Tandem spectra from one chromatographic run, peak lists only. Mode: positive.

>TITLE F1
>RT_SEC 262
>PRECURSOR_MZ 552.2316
m/e	Abundance
154.939	0.058
201.169	0.076
395.227	0.138
396.232	0.104
413.238	0.391
414.240	0.127
431.250	0.228
432.248	0.063
493.196	0.177
495.209	0.040
511.202	0.346
512.216	0.080
529.156	0.047
529.216	1.000
530.221	0.215
531.223	0.073
532.210	0.072
552.233	0.058

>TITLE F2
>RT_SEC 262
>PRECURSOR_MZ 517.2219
m/e	Abundance
116.988	0.081
125.028	0.067
142.940	1.000
161.130	0.086
167.056	0.097
174.056	0.065
213.980	0.067
214.167	0.062
271.119	0.065
311.287	0.081
320.340	0.065
344.892	0.062
357.279	0.135
417.230	0.065
435.074	0.081
470.223	0.065
476.188	0.065
481.301	0.084
493.323	0.065
514.402	0.086
515.219	0.116
517.220	0.569

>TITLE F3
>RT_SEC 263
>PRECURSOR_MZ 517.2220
m/e	Abundance
97.097	0.060
107.048	0.051
142.938	1.000
144.940	0.085
160.948	0.114
182.089	0.073
210.893	0.062
270.982	0.073
285.155	0.060
291.146	0.053
303.170	0.100
343.135	0.062
358.284	0.062
359.122	0.053
376.218	0.069
397.193	0.053
410.277	0.067
482.336	0.073
486.124	0.078
515.304	0.060
515.357	0.176
517.219	0.441

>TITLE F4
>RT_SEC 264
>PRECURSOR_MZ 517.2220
m/e	Abundance
84.080	0.065
109.099	0.057
142.940	1.000
144.938	0.089
153.090	0.053
165.072	0.059
257.104	0.055
275.129	0.057
291.178	0.065
317.152	0.067
321.272	0.076
331.077	0.055
365.239	0.055
403.688	0.053
417.340	0.082
465.996	0.053
469.527	0.061
476.046	0.053
476.174	0.139
479.277	0.076
515.349	0.078
517.216	0.397

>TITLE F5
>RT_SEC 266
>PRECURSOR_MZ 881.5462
m/e	Abundance
199.147	0.140
227.181	0.083
249.973	0.066
271.211	0.062
319.245	0.059
320.247	0.096
337.254	0.193
338.251	0.073
338.875	0.069
355.264	0.794
356.268	0.121
357.276	0.106
367.302	0.098
373.277	1.000
374.237	0.069
374.281	0.371
391.283	0.074
409.295	0.396
410.299	0.181
475.040	0.059
629.184	0.060
783.559	0.066

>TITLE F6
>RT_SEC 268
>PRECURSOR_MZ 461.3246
m/e	Abundance
86.097	0.066
147.120	0.041
157.089	0.046
159.120	0.060
175.024	0.045
185.136	0.061
199.153	0.057
215.078	0.041
230.141	0.072
255.137	0.041
257.212	0.041
297.105	0.041
315.193	0.041
325.679	0.049
360.803	0.041
372.295	0.041
409.277	0.120
410.283	0.069
411.191	0.052
424.323	0.052
450.324	0.045
461.325	1.000

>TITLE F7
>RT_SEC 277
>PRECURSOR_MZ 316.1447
m/e	Abundance
95.046	0.063
102.092	0.050
105.009	0.045
105.034	0.056
149.060	1.000
150.062	0.050
159.008	0.050
180.101	0.352
196.065	0.053
216.007	0.056
217.166	0.058
220.025	0.093
222.040	0.066
236.053	0.061
240.054	0.050
241.055	0.079
250.129	0.045
261.194	0.066
274.923	0.063
296.043	0.071
314.045	0.056
314.160	0.056

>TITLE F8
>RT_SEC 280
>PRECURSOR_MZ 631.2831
m/e	Abundance
180.102	0.210
224.063	0.105
240.056	0.149
240.260	0.095
303.171	0.101
329.118	0.139
335.138	0.073
347.131	0.603
348.130	0.134
358.280	0.071
359.132	0.105
365.140	0.599
366.147	0.109
377.139	0.084
431.247	0.088
452.177	0.141
453.195	0.076
506.214	0.074
508.216	0.078
524.205	0.082
612.260	0.074
631.284	1.000

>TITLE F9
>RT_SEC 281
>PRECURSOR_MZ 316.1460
m/e	Abundance
124.077	0.105
138.090	0.060
149.060	0.540
160.048	0.045
180.102	1.000
181.103	0.165
204.029	0.049
222.043	0.183
240.054	0.449
241.056	0.049
242.072	0.073
254.073	0.065
258.067	0.095
303.175	0.216

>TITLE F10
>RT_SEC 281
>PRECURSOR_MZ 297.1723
m/e	Abundance
110.060	0.067
112.089	0.059
120.084	0.096
123.060	0.060
124.073	0.211
125.083	0.433
126.091	0.602
127.098	0.083
131.073	0.484
132.080	0.123
136.080	0.061
140.078	0.111
154.077	0.624
164.072	0.069
166.088	1.000
167.089	0.114
179.095	0.101
180.104	0.942
210.115	0.065
235.133	0.248
271.147	0.275
285.160	0.076

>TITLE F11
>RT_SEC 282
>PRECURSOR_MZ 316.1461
m/e	Abundance
120.079	0.057
121.101	0.040
124.075	0.207
138.094	0.081
147.125	0.052
149.060	0.448
150.063	0.052
180.069	0.052
180.103	1.000
181.104	0.150
187.077	0.050
214.070	0.072
222.047	0.145
224.061	0.044
235.050	0.043
240.054	0.205
243.168	0.064
254.080	0.060
258.065	0.166
296.197	0.043
303.171	0.209
304.174	0.096

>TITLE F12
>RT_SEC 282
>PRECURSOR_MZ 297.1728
m/e	Abundance
96.089	0.086
120.084	0.125
124.076	0.260
125.045	0.077
125.084	0.207
126.091	0.510
131.073	0.628
136.076	0.098
154.077	0.757
154.103	0.089
164.072	0.159
166.086	1.000
167.091	0.217
180.104	0.937
234.967	0.082
235.130	0.476
237.153	0.127
239.154	0.079
271.146	0.146
282.134	0.074
283.126	0.072
285.164	0.084

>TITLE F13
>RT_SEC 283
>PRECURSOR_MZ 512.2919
m/e	Abundance
140.035	0.096
166.092	0.090
180.107	0.274
181.108	0.157
205.162	0.104
240.055	0.192
242.051	0.088
259.180	0.117
303.180	0.189
316.147	1.000
317.153	0.101
328.805	0.093
336.665	0.104
341.296	0.181
347.135	0.324
357.276	0.125
365.108	0.114
365.143	0.269
414.238	0.125
431.242	0.152
468.286	0.120
478.251	0.093

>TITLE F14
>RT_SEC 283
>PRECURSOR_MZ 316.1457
m/e	Abundance
83.084	0.054
97.100	0.067
105.038	0.056
124.077	0.141
135.119	0.074
149.060	1.000
178.056	0.062
179.144	0.088
180.102	0.671
181.105	0.125
196.064	0.070
205.004	0.067
221.227	0.077
222.049	0.063
223.047	0.056
240.056	0.295
242.072	0.083
243.051	0.065
258.066	0.214
281.250	0.144
303.172	0.293
304.180	0.063

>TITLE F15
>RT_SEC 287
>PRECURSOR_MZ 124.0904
m/e	Abundance
83.057	1.000
84.076	0.436
120.980	0.400

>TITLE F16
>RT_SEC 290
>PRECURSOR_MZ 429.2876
m/e	Abundance
111.111	0.088
119.049	0.088
145.100	0.165
159.117	0.222
170.108	0.091
197.137	0.108
199.152	0.098
213.163	0.091
221.014	0.091
229.195	0.128
239.180	0.269
241.193	0.135
253.204	0.178
255.216	0.165
291.961	0.091
313.107	0.091
319.234	0.111
344.267	0.125
355.265	0.158
413.305	0.690
415.316	0.098
429.283	1.000

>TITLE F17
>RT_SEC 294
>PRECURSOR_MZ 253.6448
m/e	Abundance
100.109	0.065
130.081	0.101
133.969	0.053
151.062	0.053
157.101	0.062
159.033	0.081
165.071	0.065
167.064	0.055
172.101	0.058
178.100	0.051
181.088	0.048
183.133	0.069
184.087	0.058
206.119	0.258
209.135	0.069
210.130	0.171
215.124	0.104
219.135	0.069
224.126	1.000
233.131	0.334
245.144	0.069
251.095	0.053

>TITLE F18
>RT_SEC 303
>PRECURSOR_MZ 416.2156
m/e	Abundance
119.086	1.000
120.088	0.116
135.081	0.128
399.336	0.049

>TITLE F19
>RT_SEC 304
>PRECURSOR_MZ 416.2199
m/e	Abundance
92.057	0.046
107.087	0.047
119.085	1.000
120.085	0.041
129.055	0.072
133.064	0.060
135.080	0.239
149.050	0.046
171.115	0.041
219.143	0.049
271.216	0.041
324.070	0.065
353.216	0.043
383.977	0.044
414.279	0.108
416.222	0.060

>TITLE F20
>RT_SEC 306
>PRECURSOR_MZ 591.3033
m/e	Abundance
132.086	0.049
136.076	0.061
180.102	0.429
195.096	0.049
211.129	0.074
301.162	0.049
303.172	0.150
304.180	0.123
343.168	1.000
344.174	0.416
355.940	0.079
371.246	0.059
381.192	0.049
464.058	0.049
466.242	0.076
467.242	0.056
468.219	0.067
469.258	0.082
482.464	0.064
547.904	0.049
572.288	0.049
588.407	0.053

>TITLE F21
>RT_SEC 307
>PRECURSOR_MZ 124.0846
m/e	Abundance
80.050	0.059
83.059	0.031
113.961	0.028
124.088	1.000

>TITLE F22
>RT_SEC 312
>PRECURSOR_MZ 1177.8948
m/e	Abundance
357.282	1.000
358.285	0.261
375.293	0.085
785.599	0.257
786.604	0.125

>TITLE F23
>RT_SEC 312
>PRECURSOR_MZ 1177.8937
m/e	Abundance
357.282	1.000
358.285	0.261
375.291	0.105
785.600	0.305
786.603	0.153

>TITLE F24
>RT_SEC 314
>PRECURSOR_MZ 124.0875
m/e	Abundance
84.958	0.063
124.088	1.000

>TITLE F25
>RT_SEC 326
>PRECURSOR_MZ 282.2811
m/e	Abundance
81.070	0.060
82.071	0.047
97.068	0.058
97.099	0.049
107.081	0.053
111.082	0.065
121.091	0.047
133.101	0.045
138.996	0.053
143.110	0.078
176.025	0.067
192.927	0.047
202.126	0.045
205.009	0.051
213.124	0.042
223.093	0.065
239.199	0.045
241.033	0.051
247.238	0.069
264.275	0.218
277.096	0.049
282.284	1.000

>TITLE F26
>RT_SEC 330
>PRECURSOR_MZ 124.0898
m/e	Abundance
83.012	0.067
108.064	0.033
124.088	1.000

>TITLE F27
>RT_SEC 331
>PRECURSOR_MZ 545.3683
m/e	Abundance
128.068	0.078
162.117	0.140
167.141	0.081
209.084	0.153
211.024	0.098
235.059	0.088
267.152	0.098
308.077	0.091
337.101	0.081
338.010	0.075
341.086	0.078
353.236	0.130
411.068	0.085
414.883	0.107
423.014	0.078
439.147	0.085
461.097	0.088
494.025	0.078
503.330	0.111
504.023	0.078
527.403	0.091
545.369	1.000

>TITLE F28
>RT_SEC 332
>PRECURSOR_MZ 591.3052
m/e	Abundance
126.096	0.079
163.056	0.108
164.074	0.118
180.106	0.118
196.104	0.074
210.119	0.081
225.036	0.074
239.157	0.113
296.162	0.076
301.155	0.081
303.171	0.231
311.182	0.081
343.169	1.000
344.169	0.211
442.042	0.081
465.233	0.091
468.257	0.081
472.839	0.069
483.356	0.069
504.299	0.069
516.363	0.071
589.298	0.069

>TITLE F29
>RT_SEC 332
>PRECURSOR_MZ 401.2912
m/e	Abundance
100.953	0.078
101.097	0.078
119.084	0.068
145.110	0.088
154.021	0.068
158.092	0.100
161.011	0.062
232.179	0.065
239.251	0.093
298.153	0.062
337.260	0.073
339.041	0.102
341.069	0.075
344.293	0.062
362.440	0.062
365.183	0.065
366.213	0.073
383.327	0.095
384.346	0.080
392.161	0.088
399.322	0.182
401.290	1.000

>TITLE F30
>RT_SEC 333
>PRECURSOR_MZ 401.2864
m/e	Abundance
82.944	0.052
121.106	0.073
125.030	0.052
149.073	0.055
157.107	0.055
177.128	0.055
188.152	0.052
192.951	0.068
206.076	0.061
215.024	0.064
225.151	0.061
274.079	0.061
288.979	0.073
301.087	0.068
305.018	0.055
309.375	0.061
325.656	0.066
360.380	0.068
386.992	0.082
399.246	0.059
399.302	0.141
401.289	1.000

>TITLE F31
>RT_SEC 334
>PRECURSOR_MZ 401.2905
m/e	Abundance
134.032	0.084
134.926	0.071
149.056	0.050
184.887	0.090
202.010	0.062
207.107	0.084
214.168	0.093
245.078	0.111
261.095	0.108
277.215	0.050
292.144	0.105
312.197	0.099
337.111	0.059
338.227	0.096
345.319	0.053
363.185	0.068
365.171	0.105
383.333	0.068
385.288	0.096
399.323	0.214
401.288	1.000

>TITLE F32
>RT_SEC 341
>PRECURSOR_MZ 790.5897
m/e	Abundance
101.096	0.233
132.071	0.291
168.036	0.262
175.113	0.281
175.137	0.223
184.077	0.708
203.179	0.233
306.221	0.252
310.228	0.272
337.202	0.243
348.121	0.398
377.456	0.243
423.186	0.223
439.120	0.301
441.152	0.330
465.340	0.223
554.867	0.223
621.427	0.262
727.732	0.243
747.149	0.223
773.510	0.243
790.589	1.000

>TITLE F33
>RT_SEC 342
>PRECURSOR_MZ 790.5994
m/e	Abundance
117.093	0.420
151.076	0.167
170.083	0.140
184.069	0.167
185.069	0.180
206.029	0.173
229.752	0.213
256.984	0.193
266.954	0.213
269.143	0.153
368.345	0.167
374.859	0.147
509.046	0.140
582.443	0.187
614.082	0.147
689.425	0.160
716.419	0.207
717.304	0.180
725.283	0.160
758.193	0.147
773.573	0.173
790.597	1.000

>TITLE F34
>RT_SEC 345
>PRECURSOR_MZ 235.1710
m/e	Abundance
129.031	0.038
147.018	0.051
151.054	0.074
179.110	0.107
186.108	0.054
188.953	0.033
193.109	0.054
211.943	0.038
233.048	0.031
235.173	1.000

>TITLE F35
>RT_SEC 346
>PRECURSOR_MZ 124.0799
m/e	Abundance
123.090	0.147
124.036	0.027
124.087	1.000

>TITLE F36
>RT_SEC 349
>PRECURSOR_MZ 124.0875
m/e	Abundance
110.841	0.050
124.088	1.000

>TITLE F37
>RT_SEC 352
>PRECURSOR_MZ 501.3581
m/e	Abundance
88.038	0.076
111.123	0.103
138.093	0.133
141.050	0.069
155.011	0.076
158.028	0.082
159.011	0.085
167.982	0.073
223.046	0.069
244.034	0.076
267.275	0.085
269.046	0.091
312.206	0.082
314.273	0.088
323.232	0.097
327.198	0.069
338.133	0.073
341.890	0.139
357.272	0.079
456.288	0.097
484.289	0.085
501.361	1.000

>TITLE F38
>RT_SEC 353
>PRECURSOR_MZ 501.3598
m/e	Abundance
99.990	0.059
157.044	0.061
203.144	0.066
251.996	0.064
255.119	0.053
281.212	0.064
343.119	0.059
347.155	0.085
357.107	0.061
357.215	0.080
400.354	0.059
415.060	0.061
433.046	0.072
438.220	0.072
440.131	0.059
440.685	0.074
441.920	0.082
454.210	0.093
458.241	0.061
475.254	0.061
499.382	0.114
501.360	1.000

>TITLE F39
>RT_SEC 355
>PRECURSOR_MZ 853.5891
m/e	Abundance
157.128	0.075
365.142	0.066
388.804	0.081
403.224	0.066
422.071	0.100
447.303	0.075
458.209	0.059
461.005	0.084
493.169	0.066
501.233	0.059
615.038	0.088
634.424	0.084
662.925	0.075
665.252	0.066
667.337	0.081
733.203	0.075
736.641	0.066
743.081	0.084
765.009	0.078
851.631	0.066
851.950	0.069
853.597	1.000

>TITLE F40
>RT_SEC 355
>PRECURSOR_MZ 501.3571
m/e	Abundance
98.982	0.094
169.188	0.070
180.098	0.048
187.067	0.056
190.038	0.105
205.159	0.056
244.037	0.056
313.267	0.064
338.033	0.075
357.296	0.056
385.187	0.062
397.210	0.048
418.856	0.048
436.985	0.048
456.994	0.059
457.803	0.094
474.502	0.070
498.350	0.070
499.128	0.051
499.258	0.054
499.381	0.056
501.362	1.000

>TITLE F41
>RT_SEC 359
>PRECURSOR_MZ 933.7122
m/e	Abundance
261.103	0.055
319.198	0.066
337.207	0.394
338.211	0.070
343.225	0.127
355.218	1.000
356.224	0.178
373.229	0.096
635.459	0.766
636.463	0.309
637.466	0.065

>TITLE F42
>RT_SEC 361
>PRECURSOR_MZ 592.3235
m/e	Abundance
180.103	0.292
199.091	0.089
225.141	0.044
227.118	0.045
299.142	0.069
301.155	1.000
302.157	0.096
303.171	0.417
343.167	0.352
466.241	0.131

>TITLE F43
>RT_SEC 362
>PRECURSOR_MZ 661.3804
m/e	Abundance
194.917	0.056
204.107	0.056
220.029	0.069
240.107	0.063
266.288	0.061
300.204	0.048
321.124	0.073
363.094	0.052
401.057	0.048
402.166	0.044
425.024	0.052
439.272	0.063
447.161	0.056
458.894	0.046
509.588	0.063
520.624	0.050
529.916	0.048
556.305	0.048
621.198	0.056
637.341	0.054
652.372	0.067
661.382	1.000

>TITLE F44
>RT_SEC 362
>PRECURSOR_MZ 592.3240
m/e	Abundance
180.102	0.366
181.107	0.080
273.163	0.080
299.138	0.082
301.159	1.000
302.159	0.227
303.173	0.331
304.174	0.123
343.166	0.159
344.176	0.053
466.239	0.150
467.236	0.058
592.322	0.095

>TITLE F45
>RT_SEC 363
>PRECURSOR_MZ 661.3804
m/e	Abundance
147.099	0.042
166.050	0.049
241.981	0.032
258.961	0.058
311.190	0.034
331.168	0.037
337.099	0.053
351.169	0.037
363.083	0.032
368.939	0.034
421.138	0.055
474.315	0.056
499.328	0.037
501.197	0.046
522.492	0.051
523.521	0.049
605.372	0.037
620.399	0.049
621.187	0.039
644.397	0.037
645.448	0.041
661.382	1.000

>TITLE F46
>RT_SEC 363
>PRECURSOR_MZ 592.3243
m/e	Abundance
124.078	0.042
180.104	0.381
273.164	0.061
299.140	0.097
301.117	0.049
301.156	1.000
302.162	0.216
303.140	0.046
303.173	0.239
304.175	0.076
343.168	0.170
344.165	0.055
466.243	0.129
592.325	0.075

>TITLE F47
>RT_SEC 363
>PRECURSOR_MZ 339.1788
m/e	Abundance
146.062	0.052
166.109	0.058
229.131	0.070
251.781	0.052
274.994	0.041
283.169	0.056
324.298	0.054
324.332	0.050
337.059	0.058
337.106	1.000
339.183	0.054

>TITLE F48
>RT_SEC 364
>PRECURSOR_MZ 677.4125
m/e	Abundance
163.051	0.086
177.052	0.099
184.989	0.119
195.079	0.116
203.129	0.129
205.118	0.076
208.040	0.106
229.887	0.099
265.111	0.073
267.089	0.076
281.036	0.073
283.844	0.069
317.200	0.079
376.952	0.096
449.135	0.079
538.516	0.099
581.424	0.089
622.998	0.119
627.303	0.073
631.405	0.155
673.415	0.096
677.414	1.000

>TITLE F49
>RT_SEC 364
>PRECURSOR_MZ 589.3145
m/e	Abundance
180.103	0.426
181.110	0.059
242.143	0.050
273.161	0.059
299.144	0.072
301.158	1.000
302.162	0.163
303.168	0.190
304.173	0.079
311.191	0.047
343.170	0.122
344.168	0.082
466.233	0.067
589.314	0.048

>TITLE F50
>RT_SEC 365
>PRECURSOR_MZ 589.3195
m/e	Abundance
180.103	0.453
181.101	0.047
211.132	0.052
273.162	0.072
299.141	0.216
300.143	0.042
301.157	1.000
302.161	0.201
303.144	0.065
303.174	0.322
304.178	0.081
343.171	0.217
344.169	0.085
466.237	0.180
467.236	0.081

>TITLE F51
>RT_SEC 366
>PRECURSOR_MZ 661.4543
m/e	Abundance
142.946	0.057
203.969	0.044
225.222	0.050
228.955	0.039
260.830	0.042
293.992	0.050
299.059	0.066
344.884	0.039
351.180	0.044
439.227	0.044
475.265	0.042
496.196	0.046
501.686	0.055
541.271	0.039
560.033	0.107
581.018	0.044
591.041	0.059
619.404	0.052
634.691	0.042
644.695	0.048
659.308	0.063
661.453	1.000

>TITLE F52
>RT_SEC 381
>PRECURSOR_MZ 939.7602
m/e	Abundance
321.213	0.078
339.224	0.409
340.225	0.083
345.241	0.348
357.234	0.427
358.238	0.084
375.244	0.197
639.492	1.000
640.494	0.344
641.499	0.070

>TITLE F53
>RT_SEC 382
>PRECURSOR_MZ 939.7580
m/e	Abundance
321.213	0.088
339.223	0.428
340.226	0.069
345.240	0.191
357.234	0.439
358.238	0.096
375.247	0.207
639.492	1.000
640.495	0.363
641.495	0.092

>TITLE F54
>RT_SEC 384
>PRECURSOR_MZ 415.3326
m/e	Abundance
80.948	0.035
86.099	0.104
109.066	0.033
128.005	0.047
137.061	0.065
160.092	0.035
179.091	0.041
186.066	0.047
218.920	0.033
246.161	0.033
275.214	0.035
311.186	0.047
313.160	0.052
331.165	0.050
337.183	0.035
339.361	0.050
345.236	0.043
346.255	0.046
413.212	0.038
413.253	0.035
413.351	0.041
415.333	1.000

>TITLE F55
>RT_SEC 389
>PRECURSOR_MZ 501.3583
m/e	Abundance
143.039	0.047
163.115	0.042
173.971	0.037
191.967	0.056
215.185	0.054
218.067	0.047
233.180	0.058
275.203	0.042
291.090	0.040
296.059	0.038
317.005	0.045
327.200	0.035
349.233	0.051
355.223	0.108
362.278	0.045
372.195	0.045
431.248	0.051
439.264	0.040
449.252	0.042
450.265	0.075
477.257	0.042
501.354	1.000

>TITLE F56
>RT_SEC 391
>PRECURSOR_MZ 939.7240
m/e	Abundance
343.224	1.000
344.228	0.184
641.476	0.204
642.481	0.070

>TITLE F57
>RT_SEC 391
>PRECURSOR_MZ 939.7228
m/e	Abundance
321.248	0.069
343.223	1.000
344.228	0.169
355.224	0.047
377.188	0.087
476.282	0.041
635.463	0.048
636.458	0.056
641.469	0.298
642.477	0.124
643.465	0.043
663.467	0.041

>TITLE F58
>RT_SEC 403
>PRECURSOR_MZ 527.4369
m/e	Abundance
89.060	0.620
106.050	0.169
131.072	0.122
133.086	1.000
175.117	0.117
195.967	0.174
327.201	0.962
328.205	0.216
340.288	0.193
341.309	0.915
350.747	0.174
407.349	0.131
421.292	0.202
461.235	0.113
503.239	0.131
507.947	0.141
508.305	0.183
509.410	0.390
510.415	0.202
525.353	0.371
525.854	0.427
527.435	0.164

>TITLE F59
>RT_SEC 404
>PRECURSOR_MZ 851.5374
m/e	Abundance
144.934	0.068
184.074	0.074
251.942	0.066
337.326	0.060
355.259	0.068
377.266	0.126
386.058	0.063
455.211	0.063
500.350	0.057
513.095	0.057
585.189	0.082
647.408	0.057
668.115	0.066
724.497	0.063
759.554	0.071
760.492	0.060
805.536	0.238
806.533	0.178
847.588	0.079
848.496	0.076
848.646	0.063
851.536	1.000

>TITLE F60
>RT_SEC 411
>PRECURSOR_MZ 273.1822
m/e	Abundance
85.102	0.042
111.114	0.049
118.090	0.075
124.088	0.044
142.947	0.047
160.922	0.084
168.068	0.075
179.086	0.047
212.209	0.072
213.194	0.049
229.883	0.047
230.143	0.179
230.201	0.054
230.217	0.086
231.130	0.061
232.130	0.084
255.254	0.042
261.018	0.065
271.236	0.051
271.286	0.086
271.312	0.058
273.181	1.000

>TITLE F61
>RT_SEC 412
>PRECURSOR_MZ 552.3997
m/e	Abundance
96.019	0.382
106.949	0.456
117.090	0.676
175.132	0.397
186.123	0.735
199.154	0.412
215.153	0.471
216.154	0.500
221.040	0.397
250.189	0.515
285.127	0.382
289.031	0.427
289.124	0.544
302.214	1.000
342.340	0.368
344.214	0.588
378.171	0.471
429.159	0.471
500.284	0.441
501.196	0.456
543.887	0.397
552.400	0.824

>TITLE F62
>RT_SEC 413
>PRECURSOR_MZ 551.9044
m/e	Abundance
81.030	0.379
121.066	0.483
162.088	0.483
177.018	0.396
186.126	1.000
215.109	0.414
238.084	0.396
249.134	0.466
261.099	0.431
261.150	0.517
298.350	0.379
330.208	0.621
348.278	0.586
391.281	0.431
432.953	0.500
447.301	0.414
458.255	0.535
492.985	0.466
529.221	0.483
533.310	0.396
543.381	0.414
549.311	0.621

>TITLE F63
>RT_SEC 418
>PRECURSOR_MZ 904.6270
m/e	Abundance
87.043	0.594
89.044	0.188
117.090	0.227
145.155	0.141
153.126	0.156
193.085	0.180
226.119	0.219
261.169	0.188
301.151	0.266
436.150	0.188
485.162	0.180
644.044	0.281
647.510	0.172
707.509	0.164
715.530	0.203
718.470	0.172
805.543	0.148
814.204	0.156
862.470	0.148
863.573	0.250
864.590	0.359
904.633	1.000

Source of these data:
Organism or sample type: Homo sapiens
MS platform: impact
Study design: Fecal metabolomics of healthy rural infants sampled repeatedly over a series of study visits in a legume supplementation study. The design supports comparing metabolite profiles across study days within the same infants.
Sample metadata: clinical group: healthy; material: feces; extract: ethanol-water (9:1); time: day 24; method: C18 reverse phase, ESI positive, Maxis Impact HD
Project: Malawi Legume Study
Repository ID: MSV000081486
